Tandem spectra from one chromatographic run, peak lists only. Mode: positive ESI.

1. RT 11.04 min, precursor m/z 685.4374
685.4373 100

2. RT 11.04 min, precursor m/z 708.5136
551.3262 100
607.3901 96
495.2625 82
663.4531 67
608.3946 38
552.3303 36
664.4579 31
496.2656 28
439.1965 17
609.3975 8
665.4601 7
553.3340 7
497.2662 5
440.2008 4

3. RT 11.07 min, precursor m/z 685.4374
685.4370 100
682.6094 1

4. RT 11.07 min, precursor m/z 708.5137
551.3273 100
495.2633 96
607.3914 91
663.4555 69
608.3956 40
552.3310 39
496.2668 32
664.4583 32
439.2003 18
665.4662 7
609.3999 7
553.3351 7
497.2673 5
639.4953 5
440.2055 4
383.1393 3
363.1646 2
706.5809 2

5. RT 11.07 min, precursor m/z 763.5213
101.0392 100
760.6039 30
761.6243 16
761.5821 14
377.2172 8
383.3539 6
102.0431 6
226.9338 6
759.5922 5
378.2270 5
559.5199 5
203.0102 4
387.2424 4
427.2318 4
111.0898 3
381.3480 3
161.1072 3
367.3309 3

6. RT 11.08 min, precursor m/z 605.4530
605.4528 100
603.4068 12
353.2421 6
603.5005 5
352.2530 5
602.5324 3
298.9659 3
123.0129 3
603.5574 3
296.3138 2
149.0726 2
325.2040 2
226.9401 2
200.9310 2
333.1876 2
323.1847 2

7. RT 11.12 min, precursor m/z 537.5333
282.2657 100
283.2675 19
299.2923 18
281.2817 14
300.2947 5
537.5348 3

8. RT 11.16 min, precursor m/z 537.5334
282.2662 100
283.2699 20
299.2931 16
281.2796 12
300.2975 4
537.5345 3

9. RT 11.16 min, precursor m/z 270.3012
270.3001 100
186.2000 46
226.2354 19
184.1818 7
187.2048 5
102.0963 5
268.2457 5
227.2358 4
114.0959 4
188.2103 3
254.2339 3
102.0587 3
161.1102 2
91.0194 2
241.1248 2
85.0677 2
158.1675 2

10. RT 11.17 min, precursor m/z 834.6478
834.6485 100
831.6148 1
831.1047 1
832.6164 1

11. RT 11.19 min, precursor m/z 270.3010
270.3014 100
186.2006 25
226.2347 14
227.2382 6
230.1226 3
254.2280 3
268.2480 3
159.0923 3
100.0418 3
119.0564 2
187.2061 2
102.0947 2
69.0316 2
204.0435 2
125.1048 2
200.0811 2

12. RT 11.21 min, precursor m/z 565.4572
565.4606 100
309.2056 36
310.2109 7
226.9329 6
563.4553 6
307.1849 6
147.0901 5
213.1458 4
107.0544 4
158.9407 4
121.0738 4
159.0892 3
95.0534 3
281.2780 3
563.3776 3
562.3807 2
145.0783 2
282.2635 2

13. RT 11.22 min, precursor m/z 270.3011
270.3006 100
186.1999 27
226.2362 20
184.1817 4
102.0957 3
159.0921 3
230.1179 2
254.2315 2
141.0277 2
227.2386 2
268.2440 2

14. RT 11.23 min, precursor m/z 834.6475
834.6484 100
226.9336 7
831.6147 5
831.1138 3
565.4554 3
830.6151 2
832.6194 2
566.4697 1
158.9428 1
820.6689 1
832.1181 1
210.1641 1
801.0509 1
831.6940 1
224.1805 1
497.3275 1
669.5882 1
335.1712 1

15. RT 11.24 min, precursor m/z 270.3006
270.3005 100
186.1995 43
226.2342 17
187.2046 3
102.0949 3
173.1088 3
131.0553 3
254.2336 3
227.2377 2
119.0549 2
83.0495 2
133.0717 2
148.0917 2
157.0781 2
110.0733 2
91.0213 2

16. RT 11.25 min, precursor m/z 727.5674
727.5663 100
319.1767 60
685.4355 26
320.1777 12
686.4339 8
687.4421 6
589.4801 4
347.2122 3
565.4502 3
725.5516 2
104.0736 2
361.2313 2
724.6052 2
687.5016 2
321.1887 2
147.0890 2
333.1836 2
725.6137 2

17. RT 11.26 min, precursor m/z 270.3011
270.3001 100
186.2000 39
226.2341 14
105.0385 11
102.0958 7
254.2311 6
145.0732 6
119.0554 5
268.2470 3
199.1261 3
230.1209 3
83.0499 3
143.0588 3
133.0708 2
144.0642 2
159.0933 2
107.0532 2
187.2056 2

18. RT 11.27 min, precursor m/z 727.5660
727.5656 100
319.1765 60
320.1792 19
685.4359 13
686.4418 9
381.3462 5
687.4485 4
565.4612 4
588.5282 3
349.1886 3
725.5762 3
315.1848 2
589.4886 2
161.1074 2
321.1860 1
331.1847 1
123.0864 1
725.4087 1

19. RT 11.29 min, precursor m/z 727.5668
727.5660 100
319.1767 62
685.4333 14
320.1795 11
686.4357 5
588.5301 4
349.1906 4
589.5409 2
565.4539 2
161.1080 2
687.4412 2
725.5397 1
95.0518 1

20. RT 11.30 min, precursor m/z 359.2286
359.2294 100
357.1934 26
158.9396 4
109.0705 4
316.1913 3

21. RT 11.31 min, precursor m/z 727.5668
727.5662 100
319.1768 63
320.1782 14
685.4405 9
686.4396 6
588.5292 5
349.1907 4
321.1817 3
315.1843 2
589.5383 2

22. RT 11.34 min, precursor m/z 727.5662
727.5654 100
319.1767 78
320.1804 14
685.4379 13
349.1880 8
686.4423 5
321.1831 3
588.5370 2
687.4419 2
147.0912 2
315.1806 2
725.5869 2

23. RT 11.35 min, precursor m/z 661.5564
369.3417 100
147.0910 39
370.3449 38
161.1086 29
135.0897 16
175.1255 16
162.1123 13
233.2089 10
189.1425 10
259.2268 10
165.1403 10
243.1944 9
201.1437 9
215.1593 9
247.2256 9
287.2591 9
219.1917 9
661.5554 8

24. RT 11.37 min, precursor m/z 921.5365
625.2216 100
627.2195 40
643.2324 39
626.2258 36
645.2314 16
644.2335 15
903.5218 12
628.2226 11
921.5335 9
642.2263 7
593.1950 7
904.5267 5
905.5187 5
646.2266 5
919.6915 4
583.2134 4
565.1964 4
595.1924 3

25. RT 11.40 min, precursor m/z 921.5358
625.2228 100
627.2222 45
643.2352 44
626.2245 43
644.2349 21
628.2173 14
903.5240 14
645.2315 14
921.5383 13
621.2666 12
639.2776 10
593.1916 9
904.5312 8
622.2833 7
918.5977 7
905.5286 6
595.1979 6
646.2329 6

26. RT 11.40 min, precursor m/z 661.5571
369.3428 100
293.1230 52
161.1088 43
370.3474 36
147.0915 33
175.1236 23
95.0522 15
135.0883 15
215.1604 15
149.1048 14
203.1567 9
151.1240 8
121.0709 8
294.1881 8
294.1293 8
233.2087 8
659.5591 8
109.0711 7

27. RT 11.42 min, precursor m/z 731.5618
731.5620 100
349.1893 92
350.1929 20
728.5724 8
381.3438 7
729.5792 6
383.3587 5
149.1068 4
217.1747 3
319.1798 3
161.1058 3
687.4385 3
382.3469 3
297.2422 3
109.0709 3
347.2496 3
229.1828 3
315.1787 3

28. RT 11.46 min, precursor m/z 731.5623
731.5610 100
349.1887 99
350.1909 18
728.5818 4
381.3459 4
729.5905 3
351.1972 3
147.0903 3
383.3582 2
382.3459 2

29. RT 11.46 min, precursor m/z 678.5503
678.5484 100
422.3000 46
614.5470 21
358.2981 19
423.3050 13
331.2546 9
615.5503 8
675.5961 5
359.3051 4
676.6028 4
424.3002 3
165.0659 3
220.1446 2
383.3564 2
361.3196 1
121.0710 1
360.3106 1
541.4646 1

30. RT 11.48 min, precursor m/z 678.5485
678.5470 100
422.2995 62
614.5490 27
358.2975 23
423.3031 13
615.5513 9
331.2536 8
359.2986 6
424.2981 5
675.5878 4
165.0674 4
616.5544 3
332.2592 2
676.5518 2
360.3181 2
220.1465 2
376.3191 2
405.2931 2

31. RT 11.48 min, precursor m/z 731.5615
349.1887 100
731.5602 90
350.1920 16
729.6082 6
728.5985 4
351.1927 3
147.0912 3
381.3380 3
135.0897 2
687.4410 2

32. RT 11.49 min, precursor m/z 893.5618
539.2395 100
540.2431 39
893.5581 32
615.2569 21
541.2462 7
616.2552 6
614.2536 4
583.2373 4
617.2636 3
538.2391 2

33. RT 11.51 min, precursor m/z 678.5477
678.5477 100
422.3002 59
614.5469 25
358.2979 19
423.3046 15
615.5460 10
359.3010 6
331.2537 4
424.3020 4
675.5884 2
616.5555 2
165.0665 2
332.2596 2
369.3401 2
676.5679 1
675.5302 1
136.0487 1

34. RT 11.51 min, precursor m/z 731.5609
349.1890 100
731.5601 98
350.1917 20
728.5756 8
729.5831 6
381.3457 6
351.1932 4
161.1093 4
215.1591 3
382.3431 3
135.0867 2
687.4323 2
137.1029 2

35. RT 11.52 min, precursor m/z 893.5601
539.2393 100
540.2422 46
893.5612 27
615.2561 20
616.2622 8
541.2455 6
617.2626 2
614.2577 2
891.5890 2
584.2381 2

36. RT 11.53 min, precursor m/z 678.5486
678.5472 100
422.2998 49
614.5478 20
358.2982 15
423.3034 12
615.5517 10
359.3000 4
331.2516 4
675.5894 3
616.5571 3
424.3020 2
360.3137 2
165.0706 2
676.5948 2
376.3064 1
332.2498 1
383.3564 1
220.1478 1

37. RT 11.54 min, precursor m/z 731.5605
349.1895 100
731.5609 90
350.1938 19
381.3435 15
728.5715 12
729.6046 10
147.0913 6
297.2433 6
215.1574 6
383.3571 5
351.1950 5
603.4622 5
217.1789 5
729.5266 4
428.3683 4
149.1054 4
311.2600 4
135.0913 4

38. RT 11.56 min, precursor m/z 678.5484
678.5495 100
422.3006 46
614.5522 33
358.2993 17
423.3036 13
615.5491 12
369.3398 7
424.2952 6
165.0670 5
360.3098 5
359.3003 5
676.5508 5
331.2503 5
383.3582 4
158.9406 4
135.0888 4
149.1050 4
136.0468 3

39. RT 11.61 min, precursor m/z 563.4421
563.4423 100
560.5162 27
307.1928 14
161.0722 8
226.9332 7
163.0867 6
561.5297 5
143.0591 5
308.1950 4
133.0748 4
285.2072 4
561.3918 4
189.1460 4
310.2975 4
159.0896 3
158.9394 3
149.0706 3
95.0511 3

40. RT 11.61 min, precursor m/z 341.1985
341.1981 100
339.1821 23
204.0390 7
296.2849 6
133.0727 5
283.1567 5
166.9596 5

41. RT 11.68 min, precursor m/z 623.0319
623.0314 100
540.0038 69
477.9846 27
558.0142 26
393.9652 17
475.9865 15
455.9796 10
415.9629 9
413.9689 9
331.9457 9
391.9664 5
300.3089 5
351.9560 5
606.6240 5
478.9807 4
311.9405 4
541.0020 4
621.4197 4

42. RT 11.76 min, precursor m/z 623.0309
540.0034 100
623.0310 85
558.0149 37
477.9822 35
455.9832 22
393.9602 19
413.9696 16
331.9414 15
475.9933 14
415.9675 14
457.9766 11
289.9310 10
351.9493 9
541.0057 8
559.0228 6
373.9579 6
274.9194 5
371.9615 5

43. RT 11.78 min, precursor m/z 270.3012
270.3008 100
186.1994 45
226.2346 19
187.2042 5
227.2421 5
102.0961 4
268.2500 3
184.1835 3
69.0352 3
121.0706 2
204.0454 2

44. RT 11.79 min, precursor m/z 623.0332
623.0306 100
540.0048 81
477.9831 25
558.0140 22
475.9904 19
415.9652 17
541.0057 14
331.9441 12
455.9857 11
413.9741 10
393.9623 9
351.9514 5
559.0175 5
290.9156 5
620.4671 5
158.9430 4
620.4175 4
395.9501 4

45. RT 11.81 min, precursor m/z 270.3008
270.3007 100
186.1983 34
226.2345 28
187.2021 6
184.1824 5
268.2469 5
227.2393 3
97.0700 3
142.1319 3
102.0949 2
133.0724 2
230.1171 2

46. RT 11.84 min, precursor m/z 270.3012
270.3003 100
186.1994 23
226.2358 14
83.0500 4
187.2037 4
97.0666 3
227.2422 3
135.0885 2
204.0382 2
102.0951 2
128.1169 2
111.0897 2

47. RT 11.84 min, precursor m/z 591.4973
591.4954 100
335.2455 49
588.5496 15
336.2477 11
589.5514 7
589.4198 4
542.5202 4
337.2525 3
262.2415 3
357.2016 3
64.9377 3
252.9508 2

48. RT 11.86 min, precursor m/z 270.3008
270.3003 100
186.2000 41
226.2347 16
187.2021 7
268.2449 5
227.2350 5
85.0672 4
184.1806 3
119.0578 3
204.0442 2
102.0947 2

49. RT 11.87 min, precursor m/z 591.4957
591.4954 100
335.2468 62
588.5506 31
336.2486 15
589.5536 11
589.3864 10
574.5566 5
203.0126 4

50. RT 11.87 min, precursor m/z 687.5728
685.4384 100
685.5247 14
139.1211 13
69.0322 11
83.0496 10
293.2013 9
159.0927 8
147.0910 8
161.1058 8
684.6345 7
355.2128 7
367.3250 6
237.1303 5
432.3252 5
273.2435 5
396.3627 5
95.0512 5
359.2908 5

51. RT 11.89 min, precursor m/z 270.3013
270.3012 100
186.2009 17
226.2339 15
156.1537 5
268.2462 4
97.0678 4
204.0408 3
105.0375 3
184.1850 3
142.1338 3
135.0901 2
69.0319 2
119.0594 2
100.0798 2

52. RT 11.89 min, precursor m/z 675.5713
383.3583 100
384.3614 36
147.0908 29
175.1268 27
161.1083 27
135.0896 18
149.1062 15
215.1602 15
123.0881 12
95.0535 12
109.0691 11
189.1389 10
243.1933 10
614.5531 9
293.1959 8
111.0858 8
672.5023 8
203.1659 7

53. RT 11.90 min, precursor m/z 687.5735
685.4346 100
203.1588 19
83.0505 15
293.2009 14
147.0907 13
685.5201 10
69.0308 10
617.5439 10
215.1603 8
95.0527 7
687.5765 7
201.1451 7
397.3719 7
395.3600 7
367.3265 7
371.2026 6
618.5518 6
357.2082 6

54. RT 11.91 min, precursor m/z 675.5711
383.3579 100
161.1090 38
384.3623 23
149.1069 23
147.0896 20
175.1233 13
135.0884 11
203.1601 11
95.0512 9
215.1607 9
109.0689 8
273.2413 8
243.1919 7
257.2130 7
121.0717 7
165.1410 7
385.3684 6
133.0737 6

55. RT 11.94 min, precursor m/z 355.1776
355.1790 100
353.1576 6
172.9871 5
326.0576 4

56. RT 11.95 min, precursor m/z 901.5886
591.2598 100
623.2878 53
901.5887 46
592.2612 38
624.2898 21
563.2662 19
622.2799 19
869.5621 18
531.2407 10
593.2642 10
625.2927 10
559.2318 9
564.2668 8
870.5683 7
590.2575 5
607.2557 5
515.2430 4
560.2294 4

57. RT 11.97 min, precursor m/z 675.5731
383.3586 100
384.3628 32
161.1080 23
147.0892 17
149.1074 15
175.1257 15
95.0538 10
189.1430 10
203.1602 8
243.1945 8
135.0884 7
385.3664 7
109.0707 7
162.1112 7
215.1594 7
229.1754 5
247.2250 5
422.2994 5

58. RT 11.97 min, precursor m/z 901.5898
591.2594 100
901.5869 48
623.2891 46
592.2656 42
624.2879 20
563.2620 18
869.5617 16
870.5708 12
622.2817 11
531.2358 10
564.2688 10
559.2274 6
593.2710 5
532.2401 5
871.5701 4
625.2825 4
561.2492 3
515.2411 3

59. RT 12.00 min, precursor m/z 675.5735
383.3591 100
384.3622 30
161.1089 29
147.0908 27
135.0897 21
149.1071 19
243.1944 17
175.1262 14
215.1587 11
189.1423 9
109.0715 9
123.0867 9
121.0720 8
81.0353 8
203.1592 8
287.2605 6
385.3674 6
229.1763 6

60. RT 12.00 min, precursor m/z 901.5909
591.2602 100
901.5888 50
623.2871 50
592.2617 38
869.5616 20
563.2673 18
622.2835 16
624.2942 16
559.2338 13
531.2333 13
870.5623 10
590.2479 7
564.2697 7
625.2962 5
226.9331 4
532.2375 4
899.7128 4
593.2690 4

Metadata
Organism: Sarcophyton glaucum
Mass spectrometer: maXis
Study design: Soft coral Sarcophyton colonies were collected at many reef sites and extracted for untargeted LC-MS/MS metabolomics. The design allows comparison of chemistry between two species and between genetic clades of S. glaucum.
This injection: extract: dichloromethane-methanol (1:1); material: soft coral tissue, dried; genotype: clade D; method: C18 reverse phase, ESI positive, maXis; latitude and longitude as deposited: 7.31 N, 134.23 E
Data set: Sarcophyton coral samples from Palau
MassIVE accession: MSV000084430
